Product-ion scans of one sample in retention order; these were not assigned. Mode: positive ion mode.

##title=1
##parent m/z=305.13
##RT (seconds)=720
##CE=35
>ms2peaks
287.11 = 999
185.99 = 30
142.95 = 29

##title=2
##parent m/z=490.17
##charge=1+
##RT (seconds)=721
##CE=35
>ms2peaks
147.89 = 999
357.24 = 31

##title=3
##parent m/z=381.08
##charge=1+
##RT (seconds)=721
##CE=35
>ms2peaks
290.36 = 999
260.85 = 651
362.97 = 358
321.15 = 138
235.07 = 128
234.11 = 113
120.65 = 92
345.32 = 69
200.49 = 66
308.49 = 64
276.00 = 55
193.11 = 47
280.44 = 32
174.55 = 32

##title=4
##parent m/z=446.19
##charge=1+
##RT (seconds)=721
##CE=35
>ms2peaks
284.05 = 999
297.23 = 585
260.99 = 407
247.97 = 347
409.79 = 322
244.16 = 225
317.30 = 214
242.97 = 189
379.29 = 172
304.17 = 167
349.02 = 165
386.14 = 149
427.80 = 138
305.26 = 134

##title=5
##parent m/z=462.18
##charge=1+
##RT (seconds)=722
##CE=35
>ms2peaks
162.95 = 999
324.87 = 829
307.02 = 238
342.96 = 234
443.89 = 223
144.84 = 164
288.73 = 154
431.31 = 126
270.93 = 89
273.19 = 86
180.87 = 79
444.63 = 73
426.28 = 71
342.15 = 66

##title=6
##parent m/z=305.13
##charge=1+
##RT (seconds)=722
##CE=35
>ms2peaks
287.08 = 999
143.05 = 36
186.02 = 33

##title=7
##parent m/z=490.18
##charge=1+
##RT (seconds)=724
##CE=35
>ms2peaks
147.98 = 999

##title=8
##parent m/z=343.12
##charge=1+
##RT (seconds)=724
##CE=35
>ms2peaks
324.94 = 999
237.15 = 50
288.79 = 35
162.89 = 34
180.98 = 29

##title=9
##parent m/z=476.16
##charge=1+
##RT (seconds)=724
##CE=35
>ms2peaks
324.96 = 999
162.87 = 502
306.62 = 293
342.84 = 238
288.68 = 207
133.89 = 205
458.17 = 199
271.02 = 128
440.04 = 117
144.79 = 115
457.54 = 62
459.03 = 58
305.99 = 49
240.89 = 45

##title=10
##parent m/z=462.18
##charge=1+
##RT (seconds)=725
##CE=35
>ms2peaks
324.81 = 999
270.73 = 328
444.21 = 320
306.24 = 318
431.33 = 307
329.54 = 197
342.66 = 195
190.94 = 172
453.46 = 167
289.07 = 164
163.01 = 156
207.09 = 121
144.72 = 118
193.92 = 96

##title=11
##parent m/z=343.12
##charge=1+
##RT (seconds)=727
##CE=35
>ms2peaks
324.90 = 999
162.93 = 57
288.82 = 36
237.05 = 24

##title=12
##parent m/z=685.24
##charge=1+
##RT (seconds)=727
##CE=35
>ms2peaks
342.92 = 999
648.10 = 890
324.66 = 782
486.81 = 618
667.21 = 589
522.97 = 524
565.09 = 482
668.02 = 475
341.91 = 463
666.59 = 460
325.32 = 432
487.95 = 430
595.45 = 392
414.97 = 333

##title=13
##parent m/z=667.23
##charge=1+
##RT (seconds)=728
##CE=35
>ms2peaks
648.93 = 999
324.84 = 998
487.04 = 268
650.03 = 170
504.67 = 167
486.39 = 164
505.74 = 123
450.98 = 98
647.04 = 97
343.06 = 94
337.30 = 91
307.37 = 88
429.09 = 84
648.21 = 80

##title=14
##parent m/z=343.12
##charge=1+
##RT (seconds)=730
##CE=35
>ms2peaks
324.90 = 999
288.95 = 43
162.90 = 35

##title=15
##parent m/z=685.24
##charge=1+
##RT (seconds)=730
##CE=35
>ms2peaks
648.84 = 999
667.11 = 758
486.84 = 629
668.05 = 428
325.09 = 381
341.18 = 321
505.24 = 227
377.38 = 170
405.34 = 152
666.12 = 141
270.75 = 103
521.20 = 99
419.84 = 96
622.99 = 94

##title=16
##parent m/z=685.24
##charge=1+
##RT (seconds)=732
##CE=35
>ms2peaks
666.83 = 999
308.33 = 860
648.93 = 838
325.01 = 831
625.37 = 774
624.41 = 668
342.09 = 627
343.01 = 579
445.22 = 472
486.85 = 432
522.29 = 401
504.96 = 395
587.09 = 371
667.64 = 350

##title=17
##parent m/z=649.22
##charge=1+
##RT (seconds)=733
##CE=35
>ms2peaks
325.02 = 999
486.63 = 581
487.27 = 240
288.86 = 121
271.17 = 68
468.76 = 52
477.44 = 45
613.52 = 42
306.02 = 35
450.70 = 34
512.83 = 34
366.53 = 27
433.33 = 26
415.28 = 26

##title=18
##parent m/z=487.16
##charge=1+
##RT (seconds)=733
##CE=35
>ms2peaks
324.85 = 999
295.56 = 267
398.14 = 231
211.14 = 159
459.08 = 148
162.96 = 110
351.05 = 109
306.82 = 90
288.16 = 75
288.89 = 69
405.56 = 61
239.39 = 51

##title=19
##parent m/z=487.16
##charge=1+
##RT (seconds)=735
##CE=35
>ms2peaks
324.93 = 999
282.18 = 419
205.00 = 410
452.44 = 383
323.88 = 382
289.33 = 327
307.41 = 228
411.49 = 172
177.02 = 161
441.36 = 159
162.64 = 138
469.11 = 94

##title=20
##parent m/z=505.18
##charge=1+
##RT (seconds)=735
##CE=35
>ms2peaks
254.63 = 999
313.17 = 956
341.26 = 831
163.79 = 740
289.95 = 496
488.15 = 460
336.54 = 416
388.91 = 374
310.40 = 335
278.75 = 327
422.87 = 325
394.65 = 312
311.22 = 251
255.27 = 215

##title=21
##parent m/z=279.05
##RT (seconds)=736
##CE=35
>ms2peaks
260.96 = 999
236.06 = 327
129.19 = 244
144.74 = 199
154.97 = 199
232.98 = 171
236.92 = 154
156.09 = 119
218.71 = 72
201.10 = 67
248.66 = 61
194.30 = 61

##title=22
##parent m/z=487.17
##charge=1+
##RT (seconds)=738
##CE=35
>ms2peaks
325.06 = 999
397.50 = 585
288.59 = 427
429.31 = 263
252.18 = 179
162.83 = 160
177.16 = 145
230.05 = 135
282.92 = 114
259.09 = 108
271.34 = 96
427.31 = 69

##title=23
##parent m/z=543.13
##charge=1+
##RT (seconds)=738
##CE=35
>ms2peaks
381.06 = 999
363.14 = 92

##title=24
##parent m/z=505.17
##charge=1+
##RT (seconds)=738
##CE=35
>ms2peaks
325.88 = 999
487.29 = 906
254.29 = 550
222.91 = 535
325.06 = 358
443.36 = 355
335.35 = 343
242.11 = 340
271.96 = 340
197.50 = 286
308.43 = 261
336.23 = 240
254.95 = 207
309.51 = 195

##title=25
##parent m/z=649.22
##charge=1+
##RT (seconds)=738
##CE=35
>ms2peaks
649.45 = 999
342.32 = 515
525.22 = 507
632.26 = 424
324.83 = 232
489.04 = 213
603.54 = 203
488.31 = 190
366.56 = 177
383.44 = 160
288.73 = 135
577.70 = 135
621.30 = 117
296.25 = 109

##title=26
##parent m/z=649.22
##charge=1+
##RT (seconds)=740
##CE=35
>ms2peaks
325.00 = 999
326.03 = 658
514.46 = 165
270.76 = 139
271.98 = 122
236.02 = 122
289.14 = 117
241.15 = 103
612.56 = 99
487.89 = 98
242.03 = 87
489.29 = 83
228.95 = 80
224.10 = 79

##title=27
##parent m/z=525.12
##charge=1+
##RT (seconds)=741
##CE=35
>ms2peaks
363.09 = 999

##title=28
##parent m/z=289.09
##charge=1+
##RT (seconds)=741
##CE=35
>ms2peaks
271.05 = 999
253.02 = 397
126.92 = 246
144.88 = 130
211.00 = 109
150.86 = 102
222.94 = 96
259.00 = 86
198.85 = 79
168.90 = 68
242.93 = 67
165.06 = 64
152.98 = 62
235.03 = 61

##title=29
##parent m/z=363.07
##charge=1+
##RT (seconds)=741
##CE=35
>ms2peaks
272.83 = 999
345.03 = 821
271.95 = 714
327.18 = 641
281.63 = 337
260.19 = 292
325.92 = 218
280.96 = 204
317.76 = 147
133.08 = 123
346.35 = 119
282.90 = 109
318.43 = 96
328.27 = 91

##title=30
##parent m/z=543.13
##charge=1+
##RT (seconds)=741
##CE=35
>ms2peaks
381.13 = 999
363.15 = 119
453.23 = 39

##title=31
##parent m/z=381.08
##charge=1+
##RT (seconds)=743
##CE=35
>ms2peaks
218.95 = 999
201.07 = 284
363.12 = 185
290.98 = 122
361.83 = 71
210.06 = 51
252.48 = 25
308.20 = 21

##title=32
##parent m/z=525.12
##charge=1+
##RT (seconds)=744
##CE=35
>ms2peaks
363.13 = 999

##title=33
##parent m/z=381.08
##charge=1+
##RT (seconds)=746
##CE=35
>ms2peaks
218.96 = 999
363.33 = 527
200.85 = 352
291.14 = 222

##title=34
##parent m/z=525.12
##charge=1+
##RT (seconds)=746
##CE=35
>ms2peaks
363.09 = 999
354.15 = 41

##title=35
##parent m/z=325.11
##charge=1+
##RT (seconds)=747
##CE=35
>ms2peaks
291.01 = 999
290.38 = 305
272.99 = 300
288.81 = 236
260.90 = 193
270.91 = 118
164.93 = 99
309.11 = 91
254.99 = 80
162.98 = 74
144.92 = 51
258.65 = 47
126.98 = 45
146.86 = 40

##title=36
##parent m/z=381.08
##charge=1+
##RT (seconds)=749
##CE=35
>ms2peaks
219.03 = 999
200.95 = 466
291.11 = 161
362.21 = 97
363.13 = 80
234.99 = 66
335.03 = 53
260.33 = 51
307.76 = 24

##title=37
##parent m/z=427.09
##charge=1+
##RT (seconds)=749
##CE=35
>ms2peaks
297.98 = 999
409.14 = 25

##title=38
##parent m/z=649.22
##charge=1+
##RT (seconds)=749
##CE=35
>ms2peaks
489.08 = 999
327.07 = 409
525.11 = 157
621.40 = 130
259.11 = 67
490.36 = 58
363.43 = 49

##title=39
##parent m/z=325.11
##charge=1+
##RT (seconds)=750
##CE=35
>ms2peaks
291.01 = 999
272.99 = 335
290.34 = 301
288.88 = 229
260.62 = 169
309.05 = 122
270.89 = 104
254.95 = 89
162.95 = 86
288.25 = 63
164.92 = 63
146.90 = 49
126.87 = 46
252.88 = 45

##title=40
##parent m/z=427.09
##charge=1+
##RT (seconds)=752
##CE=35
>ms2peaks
298.01 = 999
409.19 = 22

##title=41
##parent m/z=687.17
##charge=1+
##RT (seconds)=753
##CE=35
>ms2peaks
525.12 = 999
363.19 = 89

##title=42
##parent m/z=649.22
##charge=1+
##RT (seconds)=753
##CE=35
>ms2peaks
489.09 = 999
479.01 = 338
621.21 = 327
525.32 = 307
336.86 = 140
363.20 = 123
324.87 = 109
519.11 = 73
471.12 = 65
326.38 = 41
512.09 = 36
291.05 = 28

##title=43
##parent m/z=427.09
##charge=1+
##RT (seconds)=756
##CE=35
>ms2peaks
298.04 = 999
409.11 = 26

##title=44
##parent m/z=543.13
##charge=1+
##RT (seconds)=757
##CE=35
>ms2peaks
381.15 = 999
363.07 = 75
453.14 = 46

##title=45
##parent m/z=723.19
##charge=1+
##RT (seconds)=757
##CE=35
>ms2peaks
381.09 = 999
236.31 = 245
399.20 = 176
561.07 = 174
387.94 = 170
237.22 = 145
614.77 = 145
309.60 = 131
723.33 = 130
397.88 = 118
625.30 = 118
307.18 = 104
543.27 = 93
397.13 = 91

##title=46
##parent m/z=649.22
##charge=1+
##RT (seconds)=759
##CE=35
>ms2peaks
324.97 = 999
288.99 = 342
486.95 = 160
271.00 = 125
486.31 = 119
241.08 = 90
252.95 = 74
630.77 = 60
631.44 = 35
235.28 = 35
217.10 = 34
222.91 = 31
376.03 = 30
551.02 = 24

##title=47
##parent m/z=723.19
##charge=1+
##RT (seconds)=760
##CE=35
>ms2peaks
380.97 = 999
235.98 = 275
705.51 = 126
703.99 = 77
381.73 = 65
440.99 = 64
663.18 = 58
659.17 = 56
687.09 = 52
723.58 = 48
546.85 = 48
633.21 = 46
525.44 = 44
561.39 = 43

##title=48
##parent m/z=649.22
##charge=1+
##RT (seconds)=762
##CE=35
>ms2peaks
324.99 = 999
486.81 = 287
288.57 = 217
289.38 = 119
306.82 = 110
270.84 = 106
613.49 = 96
241.23 = 94
631.43 = 92
324.31 = 82
583.13 = 69
630.66 = 68
504.44 = 62
534.50 = 62

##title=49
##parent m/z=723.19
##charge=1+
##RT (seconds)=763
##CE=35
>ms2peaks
381.18 = 999
234.87 = 144
605.62 = 140
560.11 = 122
309.48 = 112
262.05 = 92
723.39 = 89
515.20 = 69
624.90 = 47
661.68 = 44
366.09 = 43
547.88 = 32

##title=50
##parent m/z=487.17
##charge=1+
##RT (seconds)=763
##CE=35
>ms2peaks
469.17 = 999
425.70 = 139
275.56 = 114
450.58 = 96
470.05 = 91
324.98 = 89
340.26 = 87
312.24 = 81
396.55 = 73
372.23 = 68
294.12 = 67
330.18 = 65
307.04 = 54
413.03 = 49

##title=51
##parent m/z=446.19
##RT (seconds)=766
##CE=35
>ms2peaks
324.85 = 999
428.07 = 625
283.95 = 373
288.91 = 272
265.98 = 128
360.12 = 119
162.99 = 118
410.01 = 96
389.30 = 86
314.23 = 79
145.00 = 65
258.89 = 64
216.17 = 60
288.28 = 56

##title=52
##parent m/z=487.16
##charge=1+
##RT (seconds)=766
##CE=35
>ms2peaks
469.13 = 999
325.04 = 304
437.91 = 288
451.13 = 235
422.27 = 162
260.75 = 134
251.28 = 108
457.68 = 98
478.43 = 91
267.00 = 77
249.98 = 75
178.05 = 57
265.39 = 55
370.79 = 46

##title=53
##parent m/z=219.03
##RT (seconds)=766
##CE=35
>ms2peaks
201.07 = 999
202.04 = 874
183.04 = 754
173.05 = 462
155.78 = 408
184.02 = 372
176.97 = 240
200.14 = 231
190.96 = 229
182.39 = 154
123.05 = 120
149.08 = 116
159.10 = 115
203.29 = 113

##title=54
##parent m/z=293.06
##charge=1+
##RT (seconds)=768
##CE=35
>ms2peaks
258.08 = 999
275.08 = 463
264.28 = 124
164.13 = 116
274.36 = 114
130.31 = 103
100.75 = 97
147.20 = 92
168.95 = 85
224.04 = 78
237.24 = 70
263.10 = 66
144.98 = 62
242.00 = 60

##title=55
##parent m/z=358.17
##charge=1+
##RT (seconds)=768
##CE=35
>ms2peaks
254.94 = 999
103.93 = 840
162.89 = 190

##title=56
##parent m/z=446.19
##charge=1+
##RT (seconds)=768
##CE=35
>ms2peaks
428.12 = 999
324.90 = 707
284.02 = 497
265.99 = 497
162.89 = 314
144.90 = 214
306.82 = 176
324.29 = 136
244.57 = 128
362.02 = 127
314.27 = 79
342.88 = 77
285.87 = 76
277.06 = 73

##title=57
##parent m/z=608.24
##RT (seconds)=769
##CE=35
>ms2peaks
324.99 = 999
342.81 = 639
446.03 = 168
324.30 = 158
289.00 = 153
307.01 = 92
270.92 = 87
341.73 = 67
437.14 = 60
450.73 = 53
590.12 = 52
563.16 = 51
204.00 = 44
428.12 = 40

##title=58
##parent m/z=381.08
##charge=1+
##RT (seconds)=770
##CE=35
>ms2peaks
219.01 = 999
200.92 = 459
204.07 = 180
291.06 = 120
126.98 = 92
363.30 = 74
234.90 = 71
289.96 = 63
316.86 = 60
308.37 = 57
361.97 = 50
205.03 = 44
335.21 = 43
345.06 = 38

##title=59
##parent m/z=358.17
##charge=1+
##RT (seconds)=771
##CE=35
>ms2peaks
103.87 = 999
254.98 = 973
162.91 = 206
229.18 = 25
126.91 = 25
144.84 = 22

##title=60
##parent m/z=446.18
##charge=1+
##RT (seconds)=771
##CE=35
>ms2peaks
428.17 = 999
324.88 = 974
284.07 = 763
429.00 = 466
265.75 = 460
144.81 = 219
162.95 = 215
289.15 = 200
262.41 = 151
326.08 = 138
307.27 = 115
247.86 = 107
345.03 = 104
319.11 = 100

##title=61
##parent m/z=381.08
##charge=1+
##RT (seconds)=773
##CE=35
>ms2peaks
200.88 = 999
218.97 = 659
203.80 = 89
363.23 = 80
374.08 = 77
362.38 = 43
290.88 = 38
308.69 = 31
335.36 = 24

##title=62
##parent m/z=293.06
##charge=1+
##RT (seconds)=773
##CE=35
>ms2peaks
257.88 = 999
275.14 = 470
205.02 = 136
187.17 = 114
244.14 = 90
231.26 = 86
274.17 = 71
217.16 = 60
264.81 = 58
159.97 = 57
220.82 = 52
236.68 = 51
237.61 = 46
177.23 = 46

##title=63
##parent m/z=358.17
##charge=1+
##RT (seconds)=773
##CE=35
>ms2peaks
254.88 = 999
103.96 = 904
162.90 = 254
144.83 = 27
171.04 = 21
128.97 = 21

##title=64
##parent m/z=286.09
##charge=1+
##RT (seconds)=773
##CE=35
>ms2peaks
123.88 = 999

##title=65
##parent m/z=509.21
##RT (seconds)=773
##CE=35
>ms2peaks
347.03 = 999
255.00 = 677
474.40 = 500
376.92 = 482
256.42 = 450
473.47 = 381
410.70 = 304
276.75 = 268
463.27 = 187
265.87 = 167
167.00 = 123
228.15 = 116
308.39 = 96
491.28 = 70

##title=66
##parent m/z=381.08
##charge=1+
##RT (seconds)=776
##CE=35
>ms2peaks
201.01 = 999
219.00 = 831
363.08 = 87

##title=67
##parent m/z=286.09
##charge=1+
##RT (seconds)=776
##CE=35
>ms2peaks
123.87 = 999

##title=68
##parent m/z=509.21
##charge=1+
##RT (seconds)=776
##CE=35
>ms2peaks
347.10 = 999
348.22 = 114
283.94 = 114
255.97 = 94
438.27 = 90
373.15 = 82
227.12 = 56
463.45 = 48
242.28 = 46
492.17 = 44
255.07 = 44
235.09 = 38
294.53 = 38
395.53 = 36

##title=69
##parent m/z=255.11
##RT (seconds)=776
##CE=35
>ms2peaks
237.14 = 999
92.87 = 547
162.92 = 494
156.00 = 410
129.98 = 253
135.11 = 173
110.00 = 119
227.23 = 113
97.19 = 107
209.15 = 105
137.16 = 90
199.96 = 78
159.13 = 62
191.31 = 60

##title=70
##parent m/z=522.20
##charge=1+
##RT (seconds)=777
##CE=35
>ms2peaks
270.27 = 999
297.28 = 265
314.09 = 204
298.55 = 162
300.52 = 148
271.40 = 145
296.17 = 135
266.12 = 109
397.94 = 98
309.55 = 83
342.46 = 82
343.11 = 63
258.42 = 63
283.42 = 49

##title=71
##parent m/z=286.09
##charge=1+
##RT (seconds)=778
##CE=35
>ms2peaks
123.90 = 999

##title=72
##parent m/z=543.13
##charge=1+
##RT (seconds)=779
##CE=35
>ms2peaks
381.06 = 999
363.12 = 160

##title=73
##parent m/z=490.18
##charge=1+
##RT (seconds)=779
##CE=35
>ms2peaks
147.96 = 999
309.81 = 85
363.05 = 75
327.69 = 68
324.92 = 61
362.28 = 23
240.23 = 21

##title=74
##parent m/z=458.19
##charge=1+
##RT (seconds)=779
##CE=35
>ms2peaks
440.28 = 999
422.53 = 538
158.90 = 516
439.30 = 486
296.00 = 469
398.46 = 344
394.32 = 248
277.89 = 237
324.12 = 236
223.00 = 236
386.52 = 193
358.28 = 171
334.47 = 150
297.35 = 139

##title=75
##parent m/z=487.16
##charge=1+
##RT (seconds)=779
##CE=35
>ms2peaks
325.10 = 999
288.64 = 442
162.83 = 183
144.65 = 115
459.43 = 113
478.60 = 112
252.94 = 112
229.14 = 57
468.74 = 57
414.48 = 50
397.01 = 45
220.50 = 42
212.17 = 42
323.50 = 40

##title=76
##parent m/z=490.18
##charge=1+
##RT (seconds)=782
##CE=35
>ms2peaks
148.00 = 999
309.90 = 74
324.95 = 42
327.96 = 30

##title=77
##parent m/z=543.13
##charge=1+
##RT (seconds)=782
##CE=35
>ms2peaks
381.05 = 999
363.14 = 198

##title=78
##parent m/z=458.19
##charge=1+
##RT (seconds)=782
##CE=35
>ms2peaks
440.37 = 999
295.00 = 623
399.37 = 601
412.37 = 344
295.67 = 277
278.13 = 252
334.67 = 231
369.51 = 172
177.02 = 125
133.98 = 114

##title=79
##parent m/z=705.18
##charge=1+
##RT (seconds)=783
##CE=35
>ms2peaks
543.20 = 999
525.15 = 276
381.13 = 92
533.08 = 91
533.69 = 62
363.12 = 51
362.15 = 30

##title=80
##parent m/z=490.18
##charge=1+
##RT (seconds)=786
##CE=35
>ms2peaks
147.99 = 999
327.86 = 87
310.08 = 81
324.84 = 42
327.17 = 28

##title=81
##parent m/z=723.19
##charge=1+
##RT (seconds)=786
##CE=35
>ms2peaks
219.14 = 999
704.07 = 506
541.75 = 384
440.92 = 305
559.96 = 230
218.52 = 225
344.15 = 187
243.44 = 179
722.81 = 150
349.29 = 150
308.23 = 147
342.73 = 129
705.45 = 98
366.16 = 94

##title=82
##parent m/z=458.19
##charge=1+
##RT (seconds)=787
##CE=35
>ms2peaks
440.25 = 999
316.37 = 772
389.73 = 554
325.08 = 547
385.16 = 376
188.07 = 168

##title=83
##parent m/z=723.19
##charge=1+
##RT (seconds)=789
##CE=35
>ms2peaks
525.32 = 999
219.13 = 939
704.90 = 936
436.74 = 879
441.15 = 759
404.42 = 645
342.79 = 498
723.42 = 480
560.70 = 459
325.00 = 364
670.09 = 345
422.84 = 325
559.93 = 325
218.03 = 306

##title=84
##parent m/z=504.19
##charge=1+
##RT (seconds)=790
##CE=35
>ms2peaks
161.87 = 999
486.30 = 281
459.34 = 218
375.14 = 168
309.29 = 149
179.97 = 127
453.01 = 105
445.17 = 80
372.64 = 74
469.29 = 67
271.13 = 63
382.23 = 56
204.13 = 56
261.22 = 52

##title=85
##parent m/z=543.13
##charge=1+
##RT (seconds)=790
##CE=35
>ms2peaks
381.07 = 999
363.14 = 144
371.11 = 45
289.86 = 28

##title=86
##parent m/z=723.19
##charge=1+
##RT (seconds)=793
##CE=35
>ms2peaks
440.95 = 999
704.48 = 934
619.14 = 330
705.26 = 309
325.18 = 228
380.37 = 180
571.41 = 175
526.44 = 160
399.26 = 145
602.84 = 140
544.00 = 136
217.94 = 134
633.07 = 127
324.21 = 90

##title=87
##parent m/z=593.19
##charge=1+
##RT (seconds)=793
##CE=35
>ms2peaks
285.02 = 999
460.97 = 997
440.86 = 369
328.90 = 354
404.98 = 251
442.93 = 237
311.14 = 217
574.96 = 204
309.00 = 188
460.36 = 158
284.37 = 147
431.07 = 130
494.81 = 110
230.85 = 84

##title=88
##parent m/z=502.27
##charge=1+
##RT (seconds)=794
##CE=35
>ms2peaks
162.00 = 999
309.39 = 212
486.55 = 138
238.85 = 68
375.10 = 65
340.49 = 62
144.03 = 58
221.17 = 52
261.20 = 44
357.63 = 41
487.40 = 35
246.86 = 34
397.44 = 29
254.41 = 25

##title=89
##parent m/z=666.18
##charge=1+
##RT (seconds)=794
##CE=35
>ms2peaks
324.03 = 999
503.66 = 51
442.84 = 41
382.94 = 34
484.90 = 32
485.65 = 26
502.87 = 26

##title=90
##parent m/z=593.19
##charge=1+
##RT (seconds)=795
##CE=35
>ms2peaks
460.76 = 999
284.97 = 905
328.81 = 310
440.68 = 286
575.07 = 237
311.14 = 229
308.96 = 209
443.17 = 181
404.94 = 160
431.15 = 156
494.98 = 139
442.50 = 131
412.90 = 97
310.47 = 83

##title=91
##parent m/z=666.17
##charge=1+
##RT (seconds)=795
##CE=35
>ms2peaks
324.11 = 999
323.45 = 70
485.76 = 45
503.04 = 45
383.89 = 27
503.82 = 24
442.74 = 21

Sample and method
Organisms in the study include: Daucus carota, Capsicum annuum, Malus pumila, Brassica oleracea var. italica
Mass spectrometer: LTQ-FT (Thermo Fisher Scientific)
Sample: tissue: fruit; isolate: KDRI2022_SE62_KP008; organism: Capsicum annuum
Data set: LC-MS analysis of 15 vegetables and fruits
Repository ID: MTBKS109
